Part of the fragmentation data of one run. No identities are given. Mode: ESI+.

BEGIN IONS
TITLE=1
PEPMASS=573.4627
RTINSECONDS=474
59.062 41
182.192 4
183.197 4
550.638 11
573.464 100
END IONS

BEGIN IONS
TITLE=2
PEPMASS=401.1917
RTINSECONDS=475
88.115 2
149.021 12
289.065 10
341.112 12
401.190 100
END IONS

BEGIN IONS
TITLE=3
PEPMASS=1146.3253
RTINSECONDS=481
221.083 1
223.063 1
266.998 1
281.050 5
295.102 1
297.082 1
299.061 1
341.017 5
355.069 21
359.026 1
371.101 21
415.035 1
429.087 19
445.119 17
503.105 7
519.136 3
577.124 2
651.143 1
741.195 1
873.199 1
889.234 1
1095.256 2
1111.287 20
1146.321 100
END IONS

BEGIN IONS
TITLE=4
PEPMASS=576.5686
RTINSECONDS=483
264.266 41
282.278 9
576.568 100
END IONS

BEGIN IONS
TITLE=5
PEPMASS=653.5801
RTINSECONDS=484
59.064 33
264.277 5
338.275 23
379.293 24
556.444 7
618.544 23
635.617 24
653.583 100
END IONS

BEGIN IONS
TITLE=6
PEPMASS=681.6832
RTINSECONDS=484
88.112 3
440.207 4
495.255 5
496.259 15
551.317 7
552.330 25
576.577 4
607.389 5
608.384 17
608.405 6
664.454 100
END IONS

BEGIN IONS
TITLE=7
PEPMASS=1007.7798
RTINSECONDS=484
413.265 79
616.567 5
617.509 100
617.564 22
947.627 6
1007.790 73
END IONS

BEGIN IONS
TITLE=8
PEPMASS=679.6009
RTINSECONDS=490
59.062 21
409.145 7
577.335 54
662.447 5
679.595 100
END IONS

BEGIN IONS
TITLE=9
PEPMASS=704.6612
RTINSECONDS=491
59.063 5
184.074 5
357.056 1
431.085 6
589.539 2
628.588 9
651.412 4
704.664 100
END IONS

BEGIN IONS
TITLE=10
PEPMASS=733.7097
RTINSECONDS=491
88.113 31
184.070 3
610.594 9
628.609 9
733.721 100
END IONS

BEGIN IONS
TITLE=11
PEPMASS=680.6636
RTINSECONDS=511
59.063 6
439.194 5
495.264 19
551.324 20
604.606 4
607.389 30
663.452 100
680.662 75
END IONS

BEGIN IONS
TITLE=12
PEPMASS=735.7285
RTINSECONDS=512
88.113 23
184.075 1
264.270 3
419.298 1
437.293 1
610.245 1
630.617 20
648.634 7
735.732 100
END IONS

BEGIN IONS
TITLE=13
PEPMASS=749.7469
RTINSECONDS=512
102.128 49
184.074 7
264.270 2
264.282 3
430.339 18
630.613 5
632.628 28
696.510 5
731.643 7
749.746 100
END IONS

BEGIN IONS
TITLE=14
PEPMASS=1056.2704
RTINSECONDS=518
223.065 1
266.999 1
281.052 3
297.084 1
299.061 1
341.018 4
355.069 14
359.027 1
371.101 18
415.036 1
429.088 9
445.119 11
503.106 2
519.136 3
593.155 1
1056.273 100
END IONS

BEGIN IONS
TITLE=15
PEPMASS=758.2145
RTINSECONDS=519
147.065 1
149.045 1
184.074 1
207.034 1
221.085 3
225.042 1
239.104 1
266.999 1
281.051 13
295.111 1
299.064 3
325.001 1
326.963 1
341.018 8
355.070 6
369.113 1
415.038 5
415.076 1
429.092 9
445.134 2
475.010 1
503.109 12
563.071 1
662.896 1
684.621 1
695.982 1
741.211 2
758.221 100
END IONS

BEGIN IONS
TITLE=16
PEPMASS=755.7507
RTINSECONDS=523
88.113 21
119.028 4
365.133 11
365.150 1
454.354 1
481.391 1
482.382 5
580.539 2
632.628 2
635.476 2
650.647 12
658.498 3
658.520 11
668.616 1
668.650 23
668.694 3
695.317 1
695.349 1
695.557 1
695.575 5
697.559 3
697.585 3
755.756 100
END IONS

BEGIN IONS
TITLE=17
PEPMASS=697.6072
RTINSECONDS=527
59.062 8
220.970 2
306.295 6
307.188 1
580.530 13
582.557 10
600.477 18
697.602 100
END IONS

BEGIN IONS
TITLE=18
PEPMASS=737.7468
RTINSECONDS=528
88.114 14
102.130 13
178.998 12
179.009 3
180.000 3
180.984 3
264.262 4
347.267 6
431.266 19
579.525 19
579.549 9
640.538 8
650.648 6
684.559 6
702.548 15
702.579 87
720.543 12
720.597 32
737.751 100
END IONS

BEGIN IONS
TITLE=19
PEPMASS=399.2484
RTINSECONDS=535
57.075 4
98.979 4
164.953 4
173.097 6
180.974 6
199.072 17
214.950 13
216.943 6
234.953 7
252.928 7
256.968 56
274.974 7
276.949 5
278.953 7
294.920 10
299.158 40
318.937 8
338.966 100
356.965 19
357.003 8
362.893 8
381.320 14
399.247 73
END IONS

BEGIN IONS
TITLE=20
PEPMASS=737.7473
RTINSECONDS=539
88.113 27
264.266 4
432.288 2
450.298 3
578.751 1
630.269 1
632.632 24
650.633 3
650.673 3
672.581 2
672.614 1
677.443 1
702.562 4
702.605 1
720.503 2
720.587 8
737.747 100
END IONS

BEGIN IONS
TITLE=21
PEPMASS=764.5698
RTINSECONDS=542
88.115 1
102.128 13
413.270 1
579.532 11
764.571 100
END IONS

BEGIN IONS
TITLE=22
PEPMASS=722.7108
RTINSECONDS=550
59.063 16
133.087 2
149.138 2
173.150 3
231.213 2
247.242 2
265.164 2
291.232 6
299.265 4
369.355 9
407.365 34
407.387 3
425.353 2
425.383 3
449.368 2
451.227 6
452.214 2
579.357 8
646.654 7
687.600 39
704.636 4
704.688 4
704.722 3
705.501 53
722.712 100
END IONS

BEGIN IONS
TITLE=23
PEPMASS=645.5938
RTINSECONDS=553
57.073 3
71.086 1
85.103 2
88.123 1
98.986 11
99.119 2
102.129 3
113.130 1
127.143 1
127.154 1
183.214 8
255.192 2
261.216 4
281.188 13
301.130 1
369.353 10
383.328 3
463.379 12
463.397 20
585.125 2
610.572 1
610.603 1
628.466 1
645.584 100
END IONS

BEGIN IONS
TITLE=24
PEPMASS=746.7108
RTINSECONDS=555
102.128 23
184.072 10
415.309 1
605.538 1
626.281 1
631.606 3
667.289 1
686.492 4
746.713 100
END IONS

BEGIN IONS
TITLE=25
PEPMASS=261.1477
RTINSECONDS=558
98.977 100
99.980 29
101.950 10
140.003 47
140.968 14
141.005 25
158.988 6
159.000 9
159.031 21
159.991 15
160.003 18
160.039 27
177.005 9
201.058 3
END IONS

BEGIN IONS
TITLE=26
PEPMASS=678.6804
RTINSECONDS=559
264.267 17
278.280 3
292.299 14
630.659 5
642.653 14
660.662 100
678.675 23
END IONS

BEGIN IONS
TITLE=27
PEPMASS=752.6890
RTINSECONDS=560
88.114 77
164.082 3
717.545 11
752.689 100
END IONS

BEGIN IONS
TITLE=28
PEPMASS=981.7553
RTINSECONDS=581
291.232 6
655.492 4
656.495 9
964.731 100
981.753 24
END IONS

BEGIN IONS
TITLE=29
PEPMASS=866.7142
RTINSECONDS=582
199.152 1
215.177 1
261.223 2
285.226 2
545.454 6
569.448 4
569.468 4
571.439 2
571.464 2
571.487 13
573.477 1
573.495 4
595.487 8
597.482 3
597.504 4
599.509 24
623.515 1
625.505 3
785.291 2
785.328 3
788.595 4
789.546 3
806.611 11
849.659 1
849.692 12
866.713 100
END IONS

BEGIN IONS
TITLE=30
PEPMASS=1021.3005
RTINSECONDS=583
59.062 4
961.165 18
985.671 1
1021.302 100
END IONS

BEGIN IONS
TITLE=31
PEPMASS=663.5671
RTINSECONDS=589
88.111 6
102.130 54
383.131 17
439.204 37
495.255 69
495.268 58
551.319 10
562.400 42
576.411 43
607.372 22
607.391 22
663.571 100
END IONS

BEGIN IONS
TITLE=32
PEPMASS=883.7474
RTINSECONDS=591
59.066 8
355.066 28
356.067 9
357.069 47
358.064 28
571.480 100
595.465 49
599.502 25
782.569 56
820.722 14
866.694 30
END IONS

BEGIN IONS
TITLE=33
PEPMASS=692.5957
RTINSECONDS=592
149.135 3
151.076 7
161.103 2
163.149 2
189.134 4
191.104 3
191.180 3
193.121 2
201.132 2
205.123 6
219.141 6
233.166 2
263.255 2
302.086 3
315.224 3
329.283 2
397.310 2
415.311 4
429.337 6
455.345 18
469.374 5
483.370 3
483.389 5
553.444 4
565.448 2
675.565 49
692.590 100
END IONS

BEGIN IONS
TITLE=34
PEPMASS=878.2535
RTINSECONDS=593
223.066 12
225.040 5
266.998 13
281.055 34
285.008 5
297.078 5
299.068 8
341.014 22
341.028 9
355.069 69
355.746 4
371.105 100
415.030 6
429.088 33
445.122 42
445.149 6
503.113 15
519.145 4
575.511 4
576.489 6
577.133 7
878.252 58
END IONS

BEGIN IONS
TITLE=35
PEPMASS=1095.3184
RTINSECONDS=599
59.066 3
355.065 2
785.574 3
899.684 2
963.819 2
999.794 11
1028.848 1
1029.825 13
1029.856 16
1035.100 5
1059.893 19
1095.315 100
END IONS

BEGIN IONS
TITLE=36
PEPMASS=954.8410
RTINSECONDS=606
102.128 8
207.032 8
221.085 7
223.063 12
266.997 11
268.994 7
281.052 33
282.052 9
283.051 9
297.083 18
299.068 15
341.020 28
342.019 15
343.015 15
344.015 6
355.069 100
356.070 54
357.068 39
358.066 12
371.101 79
372.102 44
373.099 37
374.098 12
429.087 50
430.090 24
431.087 25
432.090 12
445.120 36
446.115 21
447.116 20
448.118 10
503.103 9
505.103 12
521.134 6
847.538 6
937.745 39
END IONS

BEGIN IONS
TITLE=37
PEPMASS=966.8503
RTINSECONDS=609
88.113 13
100.116 1
930.697 4
948.703 2
949.744 3
966.842 100
END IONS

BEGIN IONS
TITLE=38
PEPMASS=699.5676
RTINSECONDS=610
447.261 1
477.298 3
579.538 7
601.485 4
601.520 14
699.567 100
END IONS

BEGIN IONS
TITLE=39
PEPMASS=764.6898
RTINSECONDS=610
88.112 76
102.126 94
184.073 17
493.448 28
579.527 100
END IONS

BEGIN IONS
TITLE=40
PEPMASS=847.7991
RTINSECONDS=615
261.222 3
547.470 6
548.473 9
549.488 17
550.488 33
551.503 17
552.505 33
573.487 45
574.490 100
575.501 16
576.505 33
578.523 3
602.522 10
812.714 4
830.728 17
END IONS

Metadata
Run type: pooled QC
Data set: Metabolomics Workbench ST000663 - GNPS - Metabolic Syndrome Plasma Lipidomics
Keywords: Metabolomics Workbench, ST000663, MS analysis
